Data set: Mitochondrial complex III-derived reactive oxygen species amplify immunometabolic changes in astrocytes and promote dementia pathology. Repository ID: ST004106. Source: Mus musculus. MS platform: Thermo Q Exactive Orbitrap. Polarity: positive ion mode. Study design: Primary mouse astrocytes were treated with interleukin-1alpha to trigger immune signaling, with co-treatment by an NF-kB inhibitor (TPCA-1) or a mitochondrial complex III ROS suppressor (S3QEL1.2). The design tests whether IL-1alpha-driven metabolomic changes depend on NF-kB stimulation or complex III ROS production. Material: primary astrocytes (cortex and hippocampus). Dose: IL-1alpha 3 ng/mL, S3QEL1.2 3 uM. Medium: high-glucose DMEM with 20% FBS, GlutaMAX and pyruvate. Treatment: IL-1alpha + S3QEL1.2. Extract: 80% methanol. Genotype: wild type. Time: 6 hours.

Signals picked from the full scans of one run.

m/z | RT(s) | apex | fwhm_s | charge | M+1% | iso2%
200.054 | 403 | 2.3e5 | 6 | - | - | -
104.107 | 403 | 2.1e5 | 9 | - | - | -
302.124 | 403 | 2.0e5 | 10 | - | - | -
170.080 | 403 | 1.8e5 | 8 | - | - | -
117.113 | 403 | 1.6e5 | 27 | - | - | -
250.051 | 403 | 1.6e5 | 15 | - | - | -
158.117 | 403 | 1.5e5 | 5 | - | - | -
147.076 | 403 | 1.5e5 | 6 | - | - | -
196.004 | 403 | 1.4e5 | 11 | - | - | -
323.053 | 403 | 1.1e5 | 5 | - | - | -
107.967 | 403 | 1.1e5 | 7 | - | - | -
194.084 | 403 | 9.9e4 | 27 | - | - | -
184.073 | 403 | 8.8e4 | 15 | - | - | -
158.081 | 403 | 8.8e4 | 21 | - | - | -
156.076 | 403 | 8.5e4 | 30 | - | - | -
97.076 | 403 | 6.8e4 | 291 | - | - | -
311.135 | 403 | 6.7e4 | 17 | - | - | -
172.075 | 403 | 6.6e4 | 13 | - | - | -
126.066 | 403 | 6.6e4 | 17 | - | - | -
193.154 | 403 | 6.5e4 | 17 | - | - | -
295.027 | 403 | 6.3e4 | 12 | - | - | -
126.021 | 403 | 5.6e4 | 29 | - | - | -
113.071 | 403 | 5.6e4 | 99 | - | - | -
114.558 | 403 | 5.2e4 | 7 | - | - | -
123.040 | 403 | 4.6e4 | 5 | - | - | -
140.082 | 403 | 4.6e4 | 6 | - | - | -
142.050 | 403 | 4.1e4 | 52 | - | - | -
578.151 | 403 | 3.7e4 | 6 | - | - | -
120.076 | 404 | 2.6e5 | 6 | - | - | -
541.198 | 404 | 2.3e5 | 13 | - | - | -
248.076 | 404 | 2.3e5 | 16 | - | - | -
245.149 | 404 | 1.5e5 | 15 | - | - | -
77.038 | 404 | 1.3e5 | 9 | - | - | -
148.076 | 404 | 1.1e5 | 15 | - | - | -
119.073 | 404 | 9.7e4 | 15 | - | - | -
121.065 | 404 | 7.5e4 | 8 | - | - | -
870.338 | 404 | 6.8e4 | 8 | 1 | 73 | -
134.129 | 404 | 6.3e4 | 11 | - | - | -
225.013 | 404 | 6.2e4 | 16 | - | - | -
270.108 | 404 | 5.9e4 | 15 | - | - | -
914.304 | 404 | 5.0e4 | 6 | - | - | -
330.008 | 404 | 4.9e4 | 15 | - | - | -
398.114 | 404 | 4.7e4 | 11 | - | - | -
529.699 | 404 | 4.7e4 | 7 | - | - | -
127.058 | 404 | 4.0e4 | 88 | - | - | -
139.087 | 404 | 3.8e4 | 17 | - | - | -
307.062 | 404 | 3.5e4 | 36 | - | - | -
76.076 | 406 | 4.4e5 | 13 | - | - | -
562.176 | 406 | 2.6e5 | 13 | - | - | -
749.236 | 406 | 8.0e4 | 11 | - | - | -
120.073 | 406 | 7.4e4 | 15 | - | - | -
79.054 | 406 | 5.6e4 | 16 | - | - | -
215.157 | 406 | 5.0e4 | 69 | - | - | -
155.118 | 406 | 4.4e4 | 26 | - | - | -
169.133 | 406 | 3.3e4 | 9 | - | - | -
120.077 | 407 | 2.2e5 | 12 | - | - | -
151.144 | 407 | 9.1e4 | 9 | - | - | -
183.974 | 407 | 5.7e4 | 57 | - | - | -
241.104 | 407 | 4.1e4 | 10 | - | - | -
96.064 | 407 | 3.9e4 | 7 | - | - | -
148.097 | 408 | 3.2e5 | 15 | - | - | -
158.165 | 408 | 1.2e5 | 36 | - | - | -
132.987 | 408 | 1.1e5 | 13 | - | - | -
153.090 | 408 | 9.8e4 | 26 | - | - | -
133.099 | 408 | 9.6e4 | 5 | - | - | -
759.571 | 408 | 5.3e4 | 12 | - | - | -
140.107 | 408 | 4.8e4 | 19 | - | - | -
227.102 | 408 | 3.5e4 | 34 | - | - | -
152.082 | 408 | 3.3e4 | 131 | - | - | -
484.228 | 409 | 3.7e5 | 9 | 1 | 42 | 16
152.070 | 409 | 1.3e5 | 28 | - | - | -
120.048 | 409 | 1.2e5 | 78 | - | - | -
234.022 | 409 | 7.7e4 | 11 | - | - | -
134.060 | 409 | 4.9e4 | 7 | - | - | -
133.076 | 409 | 4.3e4 | 6 | - | - | -
423.134 | 409 | 3.2e4 | 7 | - | - | -
126.055 | 411 | 4.0e5 | 18 | - | - | -
379.171 | 411 | 3.0e5 | 12 | 1 | 29 | -
118.122 | 411 | 2.1e5 | 12 | - | - | -
506.210 | 411 | 2.1e5 | 9 | 1 | 40 | -
528.192 | 411 | 1.2e5 | 7 | - | - | -
94.052 | 411 | 9.1e4 | 114 | - | - | -
401.153 | 411 | 7.1e4 | 7 | - | - | -
184.062 | 411 | 5.0e4 | 6 | - | - | -
193.045 | 411 | 4.5e4 | 10 | - | - | -
149.023 | 411 | 3.8e4 | 6 | - | - | -
138.091 | 411 | 3.6e4 | 13 | - | - | -
151.086 | 411 | 3.2e4 | 8 | - | - | -
134.105 | 412 | 4.1e5 | 7 | - | - | -
382.158 | 412 | 1.5e5 | 13 | 1 | 28 | -
164.070 | 412 | 1.3e5 | 18 | - | - | -
363.126 | 412 | 6.1e4 | 10 | - | - | -
102.091 | 412 | 5.6e4 | 17 | - | - | -
169.096 | 412 | 5.5e4 | 12 | - | - | -
166.048 | 412 | 5.1e4 | 12 | - | - | -
554.216 | 412 | 4.2e4 | 6 | - | - | -
137.065 | 412 | 3.7e4 | 6 | - | - | -
472.226 | 413 | 2.5e5 | 11 | 1 | 37 | -
204.131 | 413 | 2.4e5 | 13 | - | - | -
360.176 | 413 | 2.3e5 | 13 | 1 | 23 | -
